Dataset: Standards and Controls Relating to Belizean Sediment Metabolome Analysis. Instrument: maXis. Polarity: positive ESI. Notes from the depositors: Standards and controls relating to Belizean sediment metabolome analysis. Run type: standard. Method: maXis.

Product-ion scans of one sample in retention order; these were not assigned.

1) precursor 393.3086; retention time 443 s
Dominant (50-100%)	393.3087
Major (15-50%)	335.3050
Minor (4-15%)	126.0526; 268.2625; 290.2475; 336.3079; 390.7982
Trace (0-4%)	268.2299; 269.2696; 299.2139; 319.2725; 384.3201; 390.8468; 391.2966

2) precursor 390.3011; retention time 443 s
Dominant (50-100%)	268.2619; 335.3033; 390.2997
Major (15-50%)	290.2381
Minor (4-15%)	114.1388; 126.0526; 174.1224; 177.0841; 203.1790; 227.0207; 256.1611; 269.1802; 269.2669; 283.1649; 287.1822; 296.1748; 298.2050; 302.1887; 338.2286; 344.2500; 351.2524; 381.2887

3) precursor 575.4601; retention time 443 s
Dominant (50-100%)	268.2635; 575.4588
Major (15-50%)	390.3047; 390.7989; 393.3123; 409.2775; 410.2724; 512.3347
Minor (4-15%)	126.0535; 133.0896; 188.0291; 188.0559; 269.2702; 290.2419; 325.2149; 327.3400; 335.2930; 371.3213; 394.1259; 394.3108; 409.2241; 427.2682; 427.2971; 428.2949; 445.2575; 465.8921; 513.3431; 541.4261

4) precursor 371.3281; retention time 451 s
Dominant (50-100%)	268.2635
Major (15-50%)	269.2670; 371.3278

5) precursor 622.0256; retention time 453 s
Dominant (50-100%)	321.2484; 622.0288
Minor (4-15%)	124.9900; 168.0141; 204.0028; 241.9414; 269.9304; 310.0109; 321.1830; 322.2456; 353.8683; 357.9865; 371.9610; 411.9818; 414.9799; 415.9712; 416.9586; 455.1520; 469.2148; 477.0045; 477.9954; 527.9131; 529.0742; 538.6459; 558.0187; 568.6701; 579.0358; 620.4225

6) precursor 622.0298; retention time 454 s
Dominant (50-100%)	622.0276
Major (15-50%)	419.9294
Minor (4-15%)	226.9051; 267.9437; 276.8145; 314.7797; 321.2593; 322.2594; 329.9464; 334.9525; 337.1013; 357.2123; 427.1882; 427.4933; 440.1681; 444.3183; 453.7686; 454.6774; 455.9701; 456.7804; 462.9444; 463.2244; 466.6679; 496.2317; 512.7471; 512.9575; 537.0058; 549.8912

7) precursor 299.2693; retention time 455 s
Dominant (50-100%)	299.2691
Major (15-50%)	99.0908; 100.0737; 117.1023; 240.2332; 271.2746
Minor (4-15%)	100.0926; 241.2390; 254.2485; 272.2776; 281.2540
Trace (0-4%)	80.9470; 101.0782; 112.0677; 123.1177; 183.1737; 199.0037; 221.8194; 228.1602; 240.1908; 247.9865; 269.2668; 273.2849; 279.2424; 280.2308; 281.9811; 282.2478; 297.2401

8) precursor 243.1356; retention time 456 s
Dominant (50-100%)	243.1369
Minor (4-15%)	112.9838; 113.0600; 145.1218; 220.0554; 225.1219

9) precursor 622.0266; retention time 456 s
Dominant (50-100%)	622.0309
Major (15-50%)	321.2484
Minor (4-15%)	164.0419; 240.9297; 247.9404; 262.8976; 263.1732; 288.8122; 297.0337; 299.0647; 331.9589; 335.3044; 352.8720; 377.1938; 406.2306; 409.8276; 415.0650; 446.9554; 522.1961; 531.5064; 538.8337; 540.0148; 547.8496; 562.1078; 563.1049; 588.1115; 603.8255; 604.1075

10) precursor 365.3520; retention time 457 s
Dominant (50-100%)	365.3534
Major (15-50%)	320.2976
Minor (4-15%)	133.0686; 310.7603; 321.2932; 321.3226
Trace (0-4%)	82.9501; 136.9164; 137.1318; 165.0097; 224.8504; 264.8388; 265.9416; 268.0277; 305.1988; 306.8831; 311.1631; 321.2425; 321.8956; 324.0597; 328.2969; 333.0154; 347.9879

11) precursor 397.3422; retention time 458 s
Dominant (50-100%)	294.2799
Major (15-50%)	295.2886
Minor (4-15%)	117.9879; 151.1595; 182.1102; 268.0971; 277.0956; 292.3395; 294.2295; 339.2522; 379.9744

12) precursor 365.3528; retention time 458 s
Dominant (50-100%)	320.2942; 365.3528
Minor (4-15%)	321.2955
Trace (0-4%)	136.0702; 277.0754; 298.8616; 307.1423

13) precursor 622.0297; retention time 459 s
Dominant (50-100%)	622.0279
Major (15-50%)	321.2485
Minor (4-15%)	212.9466; 234.9535; 267.9420; 268.2614; 269.9374; 289.9424; 296.2082; 302.9147; 311.1351; 321.3889; 322.2573; 327.9569; 330.9366; 331.9653; 350.8409; 370.9563; 398.9754; 406.9108; 412.9758; 422.7034; 441.8949; 449.0656; 490.9700; 540.0117; 546.2940; 559.8743

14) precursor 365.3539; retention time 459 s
Dominant (50-100%)	320.2981; 365.3531
Minor (4-15%)	321.3000; 327.1691
Trace (0-4%)	86.0917; 123.1188; 125.0950; 140.1461; 147.0021; 196.9291; 224.1975; 230.8983; 266.1422; 268.0165; 283.8373; 298.8943; 321.2747; 341.1075; 353.0336

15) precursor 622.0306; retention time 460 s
Dominant (50-100%)	622.0300
Major (15-50%)	321.2448
Minor (4-15%)	191.9798; 194.9681; 208.9666; 228.9092; 230.9076; 237.9930; 268.9725; 298.2230; 298.3156; 310.9572; 311.1234; 322.2607; 331.9583; 356.7699; 373.9632; 394.7927; 403.2452; 408.9131; 412.9815; 416.9542; 427.0304; 450.9370; 537.3513; 539.9994; 575.7538; 600.9895

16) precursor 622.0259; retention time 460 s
Dominant (50-100%)	622.0314
Major (15-50%)	322.2527
Minor (4-15%)	127.9886; 179.9088; 182.9698; 224.9251; 225.9351; 265.9436; 270.9434; 271.2740; 289.9456; 290.9003; 308.7717; 308.8323; 309.9510; 321.2505; 327.9497; 337.1005; 342.9773; 393.9785; 395.9675; 447.1646; 455.2426; 477.9827; 487.0237; 492.9552; 558.0101; 578.9719

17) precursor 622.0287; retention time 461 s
Dominant (50-100%)	622.0316
Minor (4-15%)	80.9469; 185.9385; 212.9145; 245.9482; 248.9067; 250.9589; 274.9373; 289.9467; 318.7625; 322.1662; 333.9402; 347.8706; 349.9649; 362.0286; 389.0188; 392.8041; 393.9522; 401.1051; 410.0663; 415.9362; 415.9919; 433.9738; 465.7941; 477.9807; 540.0107; 540.8548; 558.0349

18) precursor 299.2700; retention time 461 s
Dominant (50-100%)	99.0908; 240.2337; 299.2679
Major (15-50%)	100.0734; 183.1735; 271.2725
Minor (4-15%)	85.0976; 109.1020; 117.1031; 160.9894; 180.9975; 186.8314; 196.8650; 239.0081; 241.2425; 243.1936; 264.9458; 268.9243; 271.1794; 275.0906; 294.9226; 297.2448
Trace (0-4%)	268.2577

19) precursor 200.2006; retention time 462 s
Dominant (50-100%)	200.2028
Minor (4-15%)	82.9438; 88.0723; 116.1061; 153.9780; 174.0957; 181.8107

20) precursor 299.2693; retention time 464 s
Dominant (50-100%)	254.2101; 299.2705
Major (15-50%)	255.2128
Minor (4-15%)	99.0953; 100.0707; 107.9663; 109.0996; 117.1005; 165.1545; 168.8562; 182.1949; 183.1624; 201.0405; 212.1992; 240.2301; 256.9809; 265.0662; 272.2777; 276.1372; 281.2663; 283.2566; 295.2258

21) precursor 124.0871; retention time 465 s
Dominant (50-100%)	124.0866
Minor (4-15%)	122.0254

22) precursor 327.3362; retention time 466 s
Dominant (50-100%)	296.2971; 327.3369
Major (15-50%)	297.3035; 310.3078
Minor (4-15%)	131.0529; 198.1451; 208.9633; 229.1058; 242.9493; 255.0499; 268.2749; 268.8058; 298.0830; 298.3060; 304.0523; 309.2562; 310.3526; 311.3103; 322.9174
Trace (0-4%)	163.0296

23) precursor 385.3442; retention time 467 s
Dominant (50-100%)	282.2807
Major (15-50%)	283.2831; 385.3419
Minor (4-15%)	212.2005; 225.2139; 295.8109; 350.3318; 378.8837

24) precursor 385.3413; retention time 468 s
Dominant (50-100%)	282.2791
Major (15-50%)	283.2798
Minor (4-15%)	99.1173; 136.9223; 143.0101; 165.1630; 186.8306; 204.0851; 223.0601; 280.2076; 297.2941; 309.9447; 316.1859; 338.9395; 343.1278; 365.0648; 385.3365

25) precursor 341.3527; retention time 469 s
Dominant (50-100%)	296.2959; 341.3519
Minor (4-15%)	240.2335; 297.2953

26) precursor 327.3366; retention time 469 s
Dominant (50-100%)	296.2954; 327.3367
Major (15-50%)	297.2952; 310.3111
Minor (4-15%)	236.9708; 297.3307
Trace (0-4%)	178.9139

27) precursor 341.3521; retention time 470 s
Dominant (50-100%)	296.2946; 341.3533
Minor (4-15%)	297.2991

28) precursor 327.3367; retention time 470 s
Dominant (50-100%)	296.2959; 327.3368
Major (15-50%)	297.2989; 310.3120
Minor (4-15%)	120.0638; 174.0135; 246.0573; 297.2766; 299.3368
Trace (0-4%)	91.0526; 217.0048; 252.7991; 256.0748; 318.9857; 322.0527

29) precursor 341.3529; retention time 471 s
Dominant (50-100%)	296.2952; 341.3533
Minor (4-15%)	297.2993

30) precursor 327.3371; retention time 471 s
Dominant (50-100%)	296.2953; 327.3359
Major (15-50%)	297.2957; 310.3105
Minor (4-15%)	106.0898; 199.8751; 216.0527; 288.9965; 311.3136
Trace (0-4%)	285.2804; 297.2108

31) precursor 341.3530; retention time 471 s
Dominant (50-100%)	296.2949; 341.3531
Minor (4-15%)	297.2980

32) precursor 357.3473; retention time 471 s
Dominant (50-100%)	296.2960
Major (15-50%)	297.2993; 357.3469

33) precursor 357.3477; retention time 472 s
Dominant (50-100%)	296.2948; 357.3486
Major (15-50%)	297.2969

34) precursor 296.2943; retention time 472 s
Dominant (50-100%)	296.2933
Minor (4-15%)	80.9472; 99.0136; 125.9837; 149.0537; 155.1515; 179.0234; 183.1050; 204.9294; 207.8738; 222.1871; 279.2317; 280.1325

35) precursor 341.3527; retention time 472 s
Dominant (50-100%)	296.2950; 341.3530
Minor (4-15%)	297.2986

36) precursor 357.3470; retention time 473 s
Dominant (50-100%)	296.2950; 357.3472
Major (15-50%)	297.2983

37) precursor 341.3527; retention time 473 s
Dominant (50-100%)	296.2948; 341.3528
Minor (4-15%)	297.2973

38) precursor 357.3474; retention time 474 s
Dominant (50-100%)	296.2946; 357.3478
Minor (4-15%)	297.2986

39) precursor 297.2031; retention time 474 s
Dominant (50-100%)	297.2057
Minor (4-15%)	97.0643; 113.0676; 125.9812; 212.1024; 240.2300; 250.8889; 271.2630; 279.2570; 295.2211
Trace (0-4%)	282.2766

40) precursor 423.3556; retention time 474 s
Dominant (50-100%)	320.2943
Major (15-50%)	321.2994; 423.3564

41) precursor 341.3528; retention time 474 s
Dominant (50-100%)	296.2941; 341.3529
Minor (4-15%)	297.2972

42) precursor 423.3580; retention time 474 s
Dominant (50-100%)	320.2950
Major (15-50%)	321.2985; 423.3576

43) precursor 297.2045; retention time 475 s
Dominant (50-100%)	297.2042
Minor (4-15%)	143.9912; 255.2473; 258.1567; 258.9564; 275.0086; 278.9924; 279.2337; 281.2506; 282.2836
Trace (0-4%)	206.1525

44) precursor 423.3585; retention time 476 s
Dominant (50-100%)	320.2949
Major (15-50%)	321.2982; 423.3583

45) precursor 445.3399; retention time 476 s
Dominant (50-100%)	445.3377
Major (15-50%)	387.3340
Minor (4-15%)	126.0527; 134.9808; 136.0836; 274.1057; 342.2779; 343.2821; 388.3261; 388.3517; 388.6754; 396.8463; 443.3388
Trace (0-4%)	115.9526; 145.1051; 161.1281; 218.0920; 226.1600; 269.2205; 275.1529; 297.0015; 333.9772; 344.2776; 369.1958; 390.7467

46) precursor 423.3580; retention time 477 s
Dominant (50-100%)	320.2951
Major (15-50%)	321.2983; 423.3583

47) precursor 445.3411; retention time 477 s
Dominant (50-100%)	445.3435
Minor (4-15%)	126.0515; 184.9512; 244.7834; 265.9742; 281.1170; 309.8442; 310.8539; 324.9252; 342.2772; 343.2915; 363.1860; 377.2457; 387.3316; 388.3441; 395.8551; 405.2817; 406.9253; 409.2872; 413.1913; 423.3552
Trace (0-4%)	443.2301

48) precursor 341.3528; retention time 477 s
Dominant (50-100%)	296.2950; 341.3531
Major (15-50%)	297.2981

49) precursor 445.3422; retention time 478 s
Dominant (50-100%)	445.3393
Major (15-50%)	126.0508
Minor (4-15%)	196.9795; 207.9880; 279.9485; 288.8206; 313.9878; 320.2932; 321.2966; 328.1743; 340.8256; 342.2784; 343.2747; 345.1779; 355.0198; 372.2327; 387.3435; 388.2011; 388.3361; 408.8269; 423.4594; 425.7589; 443.8324
Trace (0-4%)	190.8380; 216.0452; 356.1998; 361.0389; 410.2162

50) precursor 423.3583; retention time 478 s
Dominant (50-100%)	320.2948
Major (15-50%)	423.3593
Minor (4-15%)	321.2977

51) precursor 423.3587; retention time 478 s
Dominant (50-100%)	320.2943
Major (15-50%)	321.2979; 423.3571
